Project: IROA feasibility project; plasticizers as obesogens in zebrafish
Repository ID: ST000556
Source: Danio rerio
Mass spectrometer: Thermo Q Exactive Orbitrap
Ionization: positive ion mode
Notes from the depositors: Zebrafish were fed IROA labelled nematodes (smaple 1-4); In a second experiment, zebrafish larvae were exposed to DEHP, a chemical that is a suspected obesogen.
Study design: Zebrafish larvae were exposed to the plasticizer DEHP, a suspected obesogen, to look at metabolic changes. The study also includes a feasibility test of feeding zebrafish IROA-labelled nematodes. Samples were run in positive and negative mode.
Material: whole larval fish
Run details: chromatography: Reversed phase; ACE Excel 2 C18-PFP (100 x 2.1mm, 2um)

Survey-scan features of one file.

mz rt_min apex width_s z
309.130 7.98 6.1e4 2 -
283.094 7.98 3.8e4 2 -
446.258 7.98 3.7e4 2 -
245.137 7.98 4.1e4 2 -
476.304 7.99 1.5e5 2 1
337.088 7.99 7.3e4 3 1
211.094 7.99 6.6e4 3 -
70.514 7.99 4.5e4 5 -
481.262 7.99 4.0e4 2 -
459.278 7.99 3.8e4 2 -
83.037 7.99 6.8e4 5 -
119.013 8.00 6.1e4 95 -
251.088 8.00 4.1e4 2 -
70.514 8.00 4.3e4 2 -
83.037 8.02 5.9e4 2 -
225.073 8.02 4.5e4 3 -
83.536 8.02 8.7e4 4 -
227.128 8.03 1.3e5 2 -
267.120 8.03 2.4e5 2 1
177.100 8.03 1.8e5 2 1
271.114 8.03 9.7e4 2 1
262.165 8.03 5.2e4 3 -
132.512 8.03 4.6e4 2 -
283.093 8.03 3.9e4 2 -
86.060 8.03 3.9e4 4 -
155.528 8.03 3.7e4 3 -
167.034 8.03 2.3e5 2 1
144.021 8.03 1.7e5 2 -
115.075 8.03 1.0e5 3 -
128.107 8.03 8.1e4 3 -
200.175 8.03 6.6e4 2 -
153.026 8.03 5.8e4 2 -
141.518 8.03 4.4e4 2 -
234.133 8.04 3.9e4 3 -
229.146 8.04 1.7e5 2 1
99.044 8.04 8.2e4 3 -
157.086 8.04 8.1e4 3 1
173.030 8.04 5.7e4 82 -
212.120 8.04 4.5e4 2 -
239.088 8.05 1.1e5 2 1
83.037 8.05 7.3e4 3 -
77.999 8.05 6.0e4 12 -
182.107 8.05 7.2e4 3 2
297.166 8.06 3.7e4 2 -
90.549 8.07 9.4e4 10 -
111.522 8.07 5.7e4 14 -
70.514 8.07 4.5e4 6 -
131.533 8.07 3.8e4 1 -
185.080 8.07 6.4e4 3 -
147.031 8.07 4.4e4 51 -
90.506 8.07 7.7e4 4 -
97.534 8.08 5.0e4 26 -
102.061 8.08 6.2e4 7 -
253.140 8.09 9.3e4 2 1
309.130 8.09 7.8e4 4 -
166.116 8.09 5.7e4 3 -
271.115 8.10 1.7e5 2 1
269.135 8.10 1.3e5 3 1
109.101 8.10 5.7e4 7 -
287.088 8.10 5.4e4 2 -
520.332 8.11 1.0e5 2 1
253.104 8.11 6.3e4 2 -
173.081 8.11 8.5e4 2 -
75.029 8.11 6.6e4 1 -
155.070 8.11 4.6e4 2 -
237.123 8.11 3.7e4 2 -
145.085 8.12 3.9e4 2 -
297.129 8.12 1.0e5 4 1
127.111 8.12 8.1e4 5 -
312.085 8.12 6.4e4 2 -
123.040 8.12 6.4e4 140 -
144.081 8.12 6.2e4 2 -
170.561 8.12 5.6e4 2 -
102.062 8.12 4.9e4 1 -
329.157 8.12 3.1e5 2 1
174.110 8.12 2.3e5 2 1
111.541 8.12 2.2e5 3 -
152.108 8.12 2.1e5 2 -
176.126 8.12 1.5e5 2 -
88.076 8.12 1.4e5 29 -
174.570 8.12 1.0e5 2 -
108.536 8.12 9.9e4 2 -
172.106 8.12 9.6e4 2 -
229.130 8.12 8.5e4 2 -
183.575 8.12 7.4e4 2 -
147.100 8.12 7.0e4 2 -
113.036 8.12 6.9e4 3 -
163.062 8.12 6.4e4 2 -
341.157 8.12 4.5e4 6 -
285.130 8.12 4.3e4 2 -
99.506 8.12 3.6e4 3 -
183.141 8.13 2.7e5 2 -
76.030 8.13 1.7e5 2 -
281.135 8.13 1.3e5 2 -
171.089 8.13 1.3e5 2 -
83.536 8.13 8.5e4 7 -
154.057 8.13 4.7e4 2 -
172.067 8.13 4.7e4 1 -
99.504 8.13 4.1e4 3 -
195.084 8.13 3.9e4 2 -
152.102 8.13 3.8e4 2 -
180.122 8.13 3.6e4 1 -
199.136 8.13 3.6e4 2 -
230.138 8.13 1.6e5 2 -
226.127 8.13 1.3e5 2 -
83.517 8.13 5.8e4 2 -
70.514 8.13 4.5e4 3 -
91.542 8.13 3.7e4 5 -
345.130 8.14 5.9e4 3 -
108.518 8.14 5.1e4 3 -
100.529 8.14 5.0e4 6 -
99.557 8.14 4.6e4 3 -
97.029 8.14 4.5e4 2 -
316.211 8.14 3.8e4 2 -
190.122 8.14 3.6e4 2 -
234.133 8.14 4.8e4 4 -
90.976 8.15 7.0e4 140 -
269.171 8.15 4.5e4 3 -
199.095 8.15 4.3e4 4 -
90.503 8.15 9.5e4 5 -
330.204 8.16 8.7e4 2 1
191.068 8.17 4.7e4 3 -
283.115 8.17 1.9e5 5 -
102.007 8.17 5.9e4 4 -
83.517 8.17 6.0e4 3 -
244.128 8.17 4.0e4 2 -
256.129 8.18 2.9e5 3 -
248.111 8.18 1.4e5 2 1
274.139 8.18 8.9e4 2 -
309.130 8.18 8.2e4 3 1
266.120 8.18 3.7e4 3 -
102.061 8.19 6.0e4 2 -
73.532 8.19 5.9e4 4 -
166.086 8.19 4.9e4 2 -
70.514 8.19 4.0e4 3 -
283.094 8.20 4.3e4 2 -
267.120 8.21 2.8e5 2 1
169.086 8.21 1.9e5 5 1
245.137 8.21 6.0e4 2 -
262.165 8.21 5.3e4 2 -
234.133 8.21 4.0e4 2 -
90.549 8.22 9.2e4 5 -
564.361 8.22 6.8e4 2 1
278.159 8.22 5.6e4 2 -
223.093 8.22 5.2e4 2 -
201.112 8.22 4.4e4 2 -
211.094 8.22 2.7e5 2 1
329.156 8.23 1.2e5 3 1
341.157 8.23 5.4e4 2 1
182.159 8.23 4.4e4 2 -
91.524 8.24 1.2e5 141 -
269.135 8.24 2.2e5 2 1
170.117 8.24 1.8e5 2 1
188.127 8.25 1.3e5 2 1
210.110 8.25 5.0e4 2 -
129.091 8.25 4.9e4 7 -
83.037 8.25 6.4e4 7 -
70.514 8.26 5.2e4 4 -
253.104 8.26 5.0e4 3 -
178.117 8.26 1.0e5 2 -
172.096 8.26 4.3e4 2 -
242.149 8.26 1.3e5 2 -
313.162 8.26 1.2e5 2 1
234.131 8.26 5.7e4 2 -
299.089 8.27 7.3e4 2 1
93.024 8.27 3.7e4 22 -
295.114 8.28 1.2e5 2 1
265.104 8.28 1.3e5 2 1
168.065 8.28 1.1e5 3 1
102.007 8.29 7.2e4 13 -
73.532 8.29 7.1e4 8 -
96.526 8.29 5.4e4 22 -
297.130 8.30 5.3e4 2 -
227.128 8.30 4.1e4 2 -
202.144 8.30 1.1e5 2 -
91.024 8.31 2.0e5 141 -
271.151 8.31 4.5e4 2 -
83.037 8.31 7.0e4 2 -
281.100 8.32 5.2e4 2 -
70.514 8.32 4.1e4 1 -
255.943 8.33 3.9e4 22 -
231.153 8.33 7.8e4 2 -
102.062 8.33 6.3e4 2 -
230.150 8.33 5.2e4 2 -
70.514 8.34 5.4e4 3 -
90.503 8.34 9.0e4 11 -
287.088 8.34 8.9e4 2 -
231.123 8.34 6.7e4 2 -
192.102 8.35 1.3e5 2 1
236.110 8.35 8.2e4 2 -
83.037 8.35 6.4e4 3 -
184.106 8.35 3.7e4 2 -
82.022 8.36 1.7e5 37 -
244.128 8.36 1.6e5 2 -
313.162 8.36 1.1e5 2 1
213.111 8.36 5.6e4 5 1
89.507 8.36 2.2e5 18 -
137.132 8.36 1.5e5 4 1
283.151 8.36 9.1e4 2 1
269.135 8.37 1.0e5 4 1
